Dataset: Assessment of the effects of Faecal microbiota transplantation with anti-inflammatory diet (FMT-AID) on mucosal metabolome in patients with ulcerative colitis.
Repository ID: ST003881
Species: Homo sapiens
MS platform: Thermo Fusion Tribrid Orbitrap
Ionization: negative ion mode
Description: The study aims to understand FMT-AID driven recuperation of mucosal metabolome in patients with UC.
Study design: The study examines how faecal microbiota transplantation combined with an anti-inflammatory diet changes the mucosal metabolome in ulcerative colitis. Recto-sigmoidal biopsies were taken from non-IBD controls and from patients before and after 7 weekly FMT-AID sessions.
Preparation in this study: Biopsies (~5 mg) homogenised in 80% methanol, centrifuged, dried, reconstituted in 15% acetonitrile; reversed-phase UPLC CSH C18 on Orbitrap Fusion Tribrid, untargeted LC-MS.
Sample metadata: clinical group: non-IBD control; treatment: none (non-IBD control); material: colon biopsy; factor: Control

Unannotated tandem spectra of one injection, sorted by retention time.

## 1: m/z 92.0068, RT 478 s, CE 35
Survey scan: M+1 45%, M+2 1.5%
62.8287 = 999
64.0737 = 935

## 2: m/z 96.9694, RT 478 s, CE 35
71.9542 = 41
78.9587 = 999
79.9571 = 763

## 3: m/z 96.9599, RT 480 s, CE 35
78.9291 = 22
78.9587 = 529
79.9570 = 495
96.9598 = 999

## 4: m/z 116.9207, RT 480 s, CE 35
73.0292 = 60
99.9255 = 999
100.9256 = 24

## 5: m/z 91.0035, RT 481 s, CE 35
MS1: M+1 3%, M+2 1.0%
55.6665 = 926
77.6387 = 812
82.8648 = 999

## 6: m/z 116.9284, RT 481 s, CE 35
73.0292 = 49
99.9255 = 999
100.9256 = 22
116.9282 = 757

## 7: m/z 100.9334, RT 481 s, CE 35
57.0897 = 202
61.7247 = 182
67.4342 = 195
82.4772 = 201
83.9305 = 377
100.9333 = 999

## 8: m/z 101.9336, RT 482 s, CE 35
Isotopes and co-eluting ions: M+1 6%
54.3039 = 945
61.1439 = 999
66.8578 = 786
74.1252 = 794
89.5483 = 730
97.4908 = 825

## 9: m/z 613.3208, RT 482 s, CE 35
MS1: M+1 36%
88.0401 = 999
113.0356 = 514
113.0717 = 368
120.8653 = 319
166.0870 = 358
183.9985 = 348
189.8168 = 351
293.2366 = 350
410.8195 = 322
506.5322 = 394

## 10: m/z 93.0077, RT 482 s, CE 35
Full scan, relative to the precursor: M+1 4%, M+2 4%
52.6059 = 999
55.8080 = 595
56.8859 = 613
56.9293 = 662
62.1857 = 784
64.7880 = 597
84.6468 = 620
86.1673 = 725

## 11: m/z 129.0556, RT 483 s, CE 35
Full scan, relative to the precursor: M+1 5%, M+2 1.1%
59.9089 = 49
84.9846 = 59
85.0291 = 98
96.0038 = 55
97.9311 = 75
98.9388 = 999

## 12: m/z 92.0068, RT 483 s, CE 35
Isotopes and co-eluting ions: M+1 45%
51.1998 = 877
60.6854 = 999
